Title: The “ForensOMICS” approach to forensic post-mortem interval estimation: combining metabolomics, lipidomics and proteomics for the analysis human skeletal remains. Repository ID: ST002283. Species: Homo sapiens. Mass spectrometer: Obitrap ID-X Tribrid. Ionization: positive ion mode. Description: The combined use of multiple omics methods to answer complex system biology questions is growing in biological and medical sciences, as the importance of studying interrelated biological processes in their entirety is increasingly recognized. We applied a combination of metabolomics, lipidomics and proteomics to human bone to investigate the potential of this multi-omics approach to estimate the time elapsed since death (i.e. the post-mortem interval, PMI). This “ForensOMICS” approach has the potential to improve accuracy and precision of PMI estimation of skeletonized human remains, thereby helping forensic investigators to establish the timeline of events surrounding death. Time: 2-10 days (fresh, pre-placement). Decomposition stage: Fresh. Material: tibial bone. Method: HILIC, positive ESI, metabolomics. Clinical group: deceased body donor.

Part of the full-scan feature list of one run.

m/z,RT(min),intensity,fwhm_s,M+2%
173.4598,0.10,1.5e5,6,-
217.1044,0.10,8.7e4,5,-
173.4629,0.11,1.3e5,2,-
625.7266,0.27,7.7e4,5,-
173.4615,0.29,2.1e5,4,-
173.4627,0.43,1.6e5,3,-
489.3128,0.43,1.2e5,3,-
778.5449,0.43,1.1e5,5,-
688.4319,0.43,7.8e4,3,-
261.1300,0.43,6.4e4,9,-
892.5390,0.43,6.3e4,3,-
173.4601,0.47,2.1e5,4,-
173.4604,0.53,3.1e5,3,-
668.9817,0.53,6.7e4,4,-
865.5932,0.62,8.7e4,3,-
583.7425,0.62,7.7e4,4,-
173.4605,0.65,1.9e5,9,-
493.9836,0.79,1.2e5,8,-
173.4602,0.95,1.7e5,4,-
682.9968,0.95,1.2e5,11,-
749.0362,0.95,8.9e4,17,-
173.4599,0.99,2.2e5,6,-
841.5210,1.00,6.8e4,12,-
145.0966,1.02,3.2e5,32,-
731.4562,1.02,2.0e5,6,-
596.7108,1.02,1.3e5,3,-
771.0490,1.02,1.2e5,5,-
775.9835,1.02,1.1e5,6,-
901.6220,1.02,9.4e4,6,-
538.3434,1.02,8.0e4,5,-
844.0824,1.02,7.9e4,17,-
651.1187,1.02,7.8e4,6,-
173.0778,1.02,6.5e4,16,-
611.0513,1.05,1.0e5,6,-
593.0864,1.12,8.6e4,15,-
173.4611,1.15,2.1e5,2,-
797.4951,1.15,1.3e5,6,-
553.0189,1.15,1.0e5,5,-
173.4616,1.26,1.6e5,5,-
625.7267,1.45,6.4e4,4,-
902.1246,1.48,9.4e4,3,-
832.2377,1.61,3.4e5,3,54
644.4897,1.61,3.2e5,4,-
709.3775,1.61,2.1e5,2,26
906.2564,1.61,2.0e5,4,63
622.1027,1.61,1.5e5,3,-
982.2728,1.61,1.5e5,3,-
736.5409,1.61,1.5e5,5,-
506.3914,1.61,1.4e5,3,-
583.0739,1.61,1.3e5,5,-
980.2752,1.61,1.2e5,5,-
607.0930,1.61,1.2e5,9,-
568.3983,1.61,1.2e5,5,-
776.2299,1.61,1.2e5,3,-
549.0604,1.61,1.2e5,5,-
764.5340,1.61,1.2e5,3,-
707.4911,1.61,1.1e5,4,-
808.6641,1.61,1.0e5,6,-
609.3835,1.61,9.9e4,4,-
624.1359,1.61,9.9e4,4,-
702.2116,1.61,8.3e4,3,-
643.4826,1.61,8.1e4,4,-
494.3172,1.61,6.9e4,5,-
694.4933,1.61,6.8e4,5,-
180.3791,1.61,6.8e4,2,-
764.5690,1.61,6.7e4,4,-
305.3021,1.61,6.7e4,2,-
582.3693,1.61,6.7e4,7,-
165.8655,1.61,6.7e4,2,-
762.5558,1.61,6.4e4,4,-
662.8305,1.62,8.9e4,4,-
699.5930,1.62,8.8e4,2,-
701.4077,1.62,8.7e4,4,-
706.4932,1.62,7.2e4,5,-
628.1928,1.64,1.1e5,5,-
624.5034,1.66,1.3e5,5,-
607.3888,1.66,6.8e4,5,-
672.5007,1.66,6.5e4,4,-
682.5809,1.67,1.8e5,4,-
858.6855,1.67,1.8e5,5,-
478.4098,1.67,9.4e4,9,-
522.4715,1.68,3.9e5,3,-
447.4036,1.68,3.9e5,4,-
858.6478,1.68,3.7e5,5,-
770.5964,1.68,3.5e5,5,-
726.6069,1.68,3.5e5,3,-
522.4351,1.68,3.3e5,2,-
308.0426,1.68,3.1e5,3,-
378.3574,1.68,3.0e5,9,-
726.5705,1.68,2.9e5,4,-
625.5426,1.68,2.8e5,3,-
329.1585,1.68,2.8e5,3,-
814.6594,1.68,2.8e5,4,-
473.3169,1.68,2.8e5,4,-
709.4431,1.68,2.7e5,3,-
946.7009,1.68,2.7e5,6,-
638.5184,1.68,2.7e5,4,-
770.6334,1.68,2.7e5,5,-
477.4138,1.68,2.7e5,3,-
491.4293,1.68,2.6e5,3,-
698.5403,1.68,2.6e5,5,-
621.3916,1.68,2.5e5,2,-
742.5656,1.68,2.5e5,5,-
149.0228,1.68,2.4e5,6,-
419.3149,1.68,2.3e5,3,-
463.3983,1.68,2.3e5,7,-
682.5448,1.68,2.3e5,5,-
610.4874,1.68,2.3e5,4,-
563.4022,1.68,2.3e5,4,-
665.4195,1.68,2.3e5,6,-
888.6955,1.68,2.2e5,5,-
270.2783,1.68,2.2e5,5,-
566.4607,1.68,2.2e5,4,-
731.4564,1.68,2.1e5,4,-
611.4906,1.68,2.0e5,2,-
371.3149,1.68,2.0e5,3,-
518.3678,1.68,2.0e5,3,-
654.5142,1.68,2.0e5,6,-
577.3656,1.68,1.9e5,3,-
687.9323,1.68,1.9e5,3,-
580.5130,1.68,1.9e5,3,-
436.3624,1.68,1.9e5,2,-
312.3253,1.68,1.9e5,2,-
594.4925,1.68,1.9e5,4,-
478.4455,1.68,1.7e5,6,-
787.5941,1.68,1.7e5,6,-
397.3287,1.68,1.7e5,5,-
466.3729,1.68,1.6e5,6,-
406.3883,1.68,1.6e5,4,-
753.4697,1.68,1.6e5,3,-
550.4663,1.68,1.6e5,5,-
874.6812,1.68,1.5e5,6,-
419.0360,1.68,1.5e5,5,-
628.5232,1.68,1.5e5,5,-
536.4871,1.68,1.5e5,5,-
401.2621,1.68,1.4e5,3,-
775.9848,1.68,1.3e5,3,-
310.0406,1.68,1.3e5,2,-
508.4204,1.68,1.3e5,5,-
668.5312,1.68,1.3e5,4,-
828.6755,1.68,1.2e5,3,-
588.4482,1.68,1.2e5,5,-
902.7141,1.68,1.1e5,3,-
580.4768,1.68,1.1e5,4,-
251.9803,1.68,1.1e5,4,-
378.3212,1.68,1.0e5,3,-
638.5539,1.68,9.6e4,4,-
784.6498,1.68,9.3e4,5,-
797.4965,1.68,8.8e4,5,-
993.7439,1.68,7.9e4,5,-
499.3961,1.68,2.7e5,5,-
830.6542,1.68,2.5e5,6,-
369.1247,1.68,2.3e5,3,-
587.4429,1.68,1.8e5,8,-
455.3701,1.68,1.4e5,3,-
531.4077,1.68,9.8e4,5,-
422.3472,1.68,9.6e4,3,-
474.3133,1.68,9.1e4,3,-
902.6740,1.69,3.1e5,6,-
543.4216,1.69,2.7e5,3,-
693.4525,1.69,2.6e5,5,-
716.5256,1.69,2.0e5,6,-
519.4054,1.69,1.5e5,7,-
163.0748,1.69,1.3e5,5,-
932.7215,1.69,1.1e5,6,-
279.1583,1.69,9.9e4,6,-
284.2939,1.69,7.0e4,3,-
347.3149,1.70,3.6e5,6,-
441.3545,1.70,2.7e5,4,-
830.6166,1.70,2.5e5,7,-
786.5909,1.70,2.1e5,6,-
549.3743,1.70,1.8e5,4,-
719.4684,1.70,1.7e5,4,-
209.1530,1.70,1.4e5,7,-
467.2040,1.70,1.3e5,2,-
875.6455,1.70,1.3e5,6,-
679.4386,1.70,1.1e5,3,-
509.3821,1.70,9.8e4,3,-
668.4759,1.70,8.9e4,3,-
427.3389,1.70,8.3e4,3,-
445.2222,1.70,8.0e4,2,-
554.4609,1.71,4.0e5,7,-
485.3801,1.71,3.6e5,4,-
504.3217,1.71,3.5e5,6,-
686.4814,1.71,3.4e5,6,-
228.1951,1.71,3.2e5,6,-
529.4063,1.71,3.0e5,4,-
660.4663,1.71,3.0e5,6,-
518.4035,1.71,2.5e5,5,-
700.4975,1.71,2.5e5,6,-
990.7265,1.71,2.4e5,5,-
758.5963,1.71,2.3e5,7,-
516.3884,1.71,2.2e5,6,-
530.4057,1.71,1.8e5,6,-
504.3823,1.71,1.4e5,6,-
919.6735,1.71,1.3e5,6,-
244.1900,1.71,1.1e5,4,-
642.5132,1.71,1.0e5,4,-
173.1319,1.71,8.3e4,5,-
728.4918,1.71,8.0e4,6,-
226.1794,1.72,2.2e5,6,-
155.0463,1.73,3.2e5,5,-
526.8952,1.73,2.0e5,7,-
340.2839,1.73,1.3e5,6,-
467.2780,1.73,9.6e4,4,-
674.4822,1.74,3.1e5,6,-
364.3414,1.74,2.9e5,12,-
918.6692,1.74,2.2e5,7,-
512.3777,1.74,2.1e5,11,-
133.1008,1.74,1.9e5,5,-
687.4848,1.74,1.3e5,4,-
323.2108,1.74,1.2e5,5,-
189.1115,1.74,1.2e5,5,-
510.4607,1.74,1.2e5,7,-
548.4065,1.75,4.1e5,7,-
337.2000,1.75,4.0e5,6,-
556.4033,1.75,3.3e5,6,-
391.3415,1.75,3.3e5,6,-
598.4869,1.75,3.1e5,6,-
399.3077,1.75,3.1e5,2,-
962.6955,1.75,3.1e5,7,-
632.4347,1.75,3.0e5,6,-
874.6425,1.75,2.9e5,7,-
317.2095,1.75,2.8e5,14,-
732.4453,1.75,2.7e5,4,-
443.3337,1.75,2.2e5,3,-
688.4192,1.75,2.1e5,4,-
412.3892,1.75,2.0e5,3,-
727.5343,1.75,1.9e5,3,-
410.3733,1.75,1.8e5,3,-
408.3315,1.75,1.7e5,5,-
672.4657,1.75,1.6e5,6,-
802.6224,1.75,1.5e5,6,-
846.6487,1.75,1.3e5,5,-
351.1794,1.75,1.3e5,5,-
759.5998,1.75,1.3e5,6,-
322.2578,1.75,1.1e5,2,-
716.4910,1.75,1.1e5,4,-
227.1270,1.75,1.1e5,4,-
289.2729,1.75,1.0e5,3,-
289.2153,1.75,1.0e5,3,-
228.2315,1.75,1.0e5,3,-
457.3491,1.75,7.0e4,3,-
600.4300,1.76,2.8e5,6,-
540.3304,1.76,2.7e5,3,-
370.2949,1.76,2.3e5,6,-
658.4723,1.77,4.1e5,6,-
820.4970,1.77,4.0e5,7,-
540.4090,1.77,3.8e5,6,-
680.9864,1.77,3.6e5,6,-
321.2413,1.77,3.5e5,4,-
702.9994,1.77,3.5e5,6,-
584.4353,1.77,3.5e5,5,-
322.2942,1.77,3.4e5,4,-
776.4710,1.77,3.4e5,5,-
203.0907,1.77,3.4e5,3,-
622.4425,1.77,3.3e5,7,-
496.3835,1.77,3.2e5,6,-
444.3316,1.77,3.2e5,4,-
452.3574,1.77,3.1e5,4,-
502.3727,1.77,2.5e5,6,-
730.5074,1.77,2.4e5,6,-
644.9574,1.77,2.3e5,6,-
507.3667,1.77,2.3e5,3,-
458.3468,1.77,2.2e5,4,-
303.2308,1.77,2.2e5,7,-
329.2460,1.77,2.0e5,5,-
607.0921,1.77,2.0e5,4,-
646.4500,1.77,1.9e5,5,-
313.2363,1.77,1.9e5,8,-
407.3361,1.77,1.8e5,4,-
400.3053,1.77,1.8e5,7,-
525.3767,1.77,1.7e5,4,-
523.3599,1.77,1.6e5,7,-
305.2467,1.77,1.4e5,3,-
283.1894,1.77,1.1e5,3,-
247.1895,1.77,1.1e5,3,-
273.2215,1.77,1.1e5,5,-
366.2845,1.77,9.7e4,4,-
298.2731,1.77,7.4e4,4,-
864.5226,1.78,3.6e5,6,-
356.2789,1.78,2.8e5,7,-
546.3985,1.78,2.5e5,7,-
291.2156,1.78,2.2e5,4,-
173.1530,1.78,2.1e5,4,-
335.2783,1.78,1.6e5,5,-
604.4035,1.78,1.2e5,6,-
383.2679,1.78,1.1e5,3,-
352.3051,1.79,1.7e5,4,-
324.2734,1.79,1.1e5,3,-
488.3571,1.80,3.0e5,6,-
644.4566,1.80,2.3e5,7,-
328.2137,1.80,1.4e5,3,-
528.4349,1.80,1.3e5,7,-
294.2630,1.80,1.3e5,3,-
799.5541,1.80,1.2e5,11,-
522.9992,1.80,1.0e5,4,-
702.4982,1.81,4.0e5,5,-
724.5104,1.81,3.3e5,6,-
952.5756,1.81,2.8e5,6,-
590.4246,1.81,2.2e5,5,-
278.2187,1.81,2.0e5,9,-
250.2085,1.81,1.7e5,4,-
158.1534,1.81,1.5e5,4,-
357.2782,1.81,1.3e5,2,-
560.4144,1.81,1.2e5,7,-
454.3731,1.81,1.1e5,3,-
320.3148,1.81,9.0e4,3,-
345.2409,1.81,8.8e4,3,-
628.4976,1.82,3.9e5,6,-
358.2944,1.82,3.7e5,5,-
666.4692,1.82,3.5e5,5,-
908.5488,1.82,3.3e5,6,-
601.4695,1.82,3.3e5,4,-
628.4613,1.82,3.1e5,6,-
672.5241,1.82,3.1e5,7,-
688.4831,1.82,2.8e5,3,-
532.3831,1.82,2.6e5,5,-
716.5500,1.82,2.4e5,6,-
354.2630,1.82,2.3e5,6,-
634.4505,1.82,2.0e5,6,-
328.2837,1.82,1.6e5,4,-
756.5289,1.82,1.4e5,6,-
267.1946,1.82,1.1e5,6,-
710.4945,1.82,3.5e5,3,-
335.2193,1.82,3.4e5,8,-
641.4207,1.82,3.2e5,4,-
746.5237,1.82,3.0e5,4,-
453.4155,1.82,2.9e5,6,-
627.4051,1.82,2.7e5,3,-
996.6018,1.82,2.6e5,4,-
292.2836,1.82,2.1e5,4,-
672.4882,1.82,2.1e5,7,-
195.1373,1.82,2.1e5,5,-
576.4089,1.82,2.0e5,5,-
563.4001,1.82,1.9e5,4,-
279.1945,1.82,1.7e5,5,-
100.5207,1.82,1.7e5,8,-
563.9309,1.82,1.7e5,3,-
620.4350,1.82,1.7e5,7,-
470.8651,1.82,1.6e5,7,-
430.2817,1.82,1.4e5,4,-
480.2948,1.82,1.4e5,4,-
100.5226,1.82,1.3e5,8,-
355.2139,1.82,1.3e5,2,-
339.2520,1.82,1.1e5,8,-
155.1060,1.82,1.0e5,6,-
293.1948,1.83,4.1e5,4,-
217.1613,1.83,3.9e5,3,-
507.3943,1.83,2.4e5,7,-
768.5358,1.83,1.9e5,5,-
372.2743,1.83,1.7e5,8,-
370.2583,1.83,1.6e5,7,-
275.2572,1.83,1.4e5,7,-
374.2897,1.83,1.2e5,13,-
398.2894,1.83,1.2e5,9,-
310.2212,1.83,1.2e5,3,-
312.2525,1.83,9.6e4,5,-
489.3593,1.83,7.8e4,4,-
805.4900,1.84,3.8e5,7,-
475.3635,1.84,3.0e5,6,-
617.4597,1.84,2.7e5,4,-
639.4723,1.84,2.5e5,6,-
754.5193,1.84,1.7e5,6,-
835.6440,1.84,1.5e5,6,-
673.5270,1.84,1.3e5,4,-
542.4255,1.84,9.0e4,6,-
584.9270,1.85,3.0e5,2,-
684.4303,1.85,2.9e5,5,-
524.3204,1.85,2.5e5,6,-
342.2633,1.85,2.4e5,7,-
747.5644,1.85,1.9e5,4,-
790.5485,1.85,1.8e5,8,-
732.5085,1.85,1.6e5,5,-
660.5131,1.85,1.2e5,5,-
324.2522,1.85,1.0e5,6,-
581.4310,1.86,1.4e5,4,-
592.9262,1.86,1.4e5,3,-
570.9119,1.87,1.9e5,3,-
552.3466,1.87,1.1e5,4,-
105.5241,1.87,9.9e4,3,-
211.1685,1.87,9.0e4,4,-
460.2930,1.88,3.7e5,5,-
760.5762,1.88,3.6e5,3,-
687.4413,1.88,3.4e5,3,-
416.2668,1.88,2.7e5,5,-
275.1996,1.88,2.5e5,8,-
568.3463,1.88,2.5e5,6,-
319.2256,1.88,2.4e5,16,-
543.3965,1.88,2.2e5,2,-
443.3045,1.88,2.0e5,3,-
722.5032,1.88,1.8e5,3,-
701.4593,1.88,1.7e5,3,-
673.9953,1.88,1.7e5,3,-
269.2102,1.88,1.6e5,5,-
110.3043,1.88,1.6e5,3,-
105.4125,1.88,1.6e5,6,-
105.4146,1.88,1.6e5,6,-
678.4765,1.88,1.5e5,7,-
110.3065,1.88,1.5e5,3,-
